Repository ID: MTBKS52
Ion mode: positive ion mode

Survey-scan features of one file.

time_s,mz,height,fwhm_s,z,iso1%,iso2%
74,265.020,2.0e1,4,-,-,-
74,365.108,5.9e1,7,-,-,-
74,115.038,2.7e1,5,-,-,-
74,145.055,1.6e1,6,-,-,-
75,409.009,9.1e0,5,-,-,-
76,247.050,4.1e1,3,-,-,-
76,111.026,1.5e1,4,-,-,-
77,165.056,2.4e1,5,-,-,-
77,127.040,3.4e1,4,-,-,-
79,149.048,1.7e1,2,-,-,-
79,152.060,7.9e1,5,-,-,-
79,204.085,1.4e1,4,-,-,-
79,362.020,7.1e0,7,-,-,-
80,146.097,1.1e2,2,-,-,-
80,161.099,1.0e2,3,-,-,-
80,116.069,1.7e1,10,-,-,-
80,593.047,1.6e1,4,-,-,-
80,136.065,1.0e2,5,-,-,-
80,115.043,3.7e1,8,-,-,-
80,189.042,3.4e1,4,-,-,-
81,393.995,4.4e1,3,-,-,-
82,138.059,1.2e1,7,-,-,-
82,557.143,1.1e1,3,-,-,-
83,147.035,1.7e1,3,-,-,-
83,277.959,1.0e1,4,-,-,-
83,421.030,1.6e1,5,-,-,-
84,104.053,4.6e1,6,-,-,-
84,102.055,1.4e1,6,-,-,-
84,104.056,5.4e1,4,-,-,-
84,175.124,8.1e0,3,-,-,-
85,133.035,1.1e2,7,-,-,-
85,141.960,2.0e1,4,-,-,-
85,145.018,1.2e1,5,-,-,-
86,148.065,4.8e1,13,-,-,-
86,127.041,2.0e1,6,-,-,-
88,229.046,5.1e0,5,-,-,-
89,590.076,1.1e1,4,-,-,-
89,299.967,8.8e0,4,-,-,-
89,125.026,6.7e1,4,-,-,-
89,405.993,5.3e1,3,-,-,-
89,189.042,1.8e1,6,-,-,-
89,524.027,6.1e0,3,-,-,-
90,113.025,7.6e1,6,-,-,-
90,134.046,1.2e1,4,-,-,-
90,118.082,9.1e0,4,-,-,-
90,449.979,7.1e1,6,-,-,-
91,114.077,1.1e1,6,-,-,-
92,111.011,9.1e1,8,-,-,-
92,230.994,7.4e1,4,-,-,-
92,263.964,3.8e1,4,-,-,-
92,175.028,5.0e1,4,-,-,-
92,447.941,1.2e1,5,-,-,-
92,348.965,7.0e0,2,-,-,-
92,321.993,6.0e0,4,-,-,-
92,426.956,4.1e0,4,-,-,-
93,248.037,4.8e1,3,-,-,-
94,189.048,1.8e1,4,-,-,-
94,114.073,1.6e1,5,-,-,-
94,405.979,1.3e1,3,-,-,-
94,121.074,8.1e0,6,-,-,-
94,134.033,4.1e0,4,-,-,-
95,158.965,2.3e1,3,-,-,-
95,246.161,1.3e1,5,-,-,-
96,391.033,7.1e0,6,-,-,-
96,337.608,2.8e1,5,-,-,-
96,113.027,1.6e1,4,-,-,-
97,673.182,4.9e1,7,-,-,-
98,338.097,2.0e1,3,-,-,-
98,183.082,7.1e0,5,-,-,-
99,128.955,2.4e1,8,-,-,-
99,259.969,8.6e0,4,-,-,-
99,228.970,2.8e1,5,-,-,-
100,104.110,2.4e1,6,-,-,-
100,113.962,2.1e1,5,-,-,-
100,365.131,8.1e0,5,-,-,-
100,277.962,6.1e0,4,-,-,-
100,291.947,5.4e0,6,-,-,-
101,201.954,9.1e0,5,-,-,-
101,349.076,8.1e0,6,-,-,-
102,182.090,5.0e1,5,-,-,-
103,129.019,2.4e1,3,-,-,-
103,202.957,6.1e0,7,-,-,-
103,494.985,4.1e0,4,-,-,-
105,525.203,1.2e1,4,-,-,-
105,121.068,5.7e1,5,-,-,-
105,524.208,3.9e1,4,-,-,-
106,337.093,1.7e1,5,-,-,-
107,338.094,1.5e1,4,-,-,-
107,284.578,8.2e0,3,-,-,-
107,150.057,6.1e0,6,-,-,-
107,102.131,5.9e0,4,-,-,-
107,645.188,1.1e2,3,-,-,-
107,538.126,6.1e1,5,-,-,-
107,141.964,3.8e1,5,-,-,-
107,310.136,1.1e1,6,-,-,-
108,115.041,1.1e1,5,-,-,-
108,539.177,9.1e0,6,-,-,-
108,104.110,1.8e1,3,-,-,-
109,816.294,5.0e1,3,-,-,-
109,113.033,8.0e1,5,-,-,-
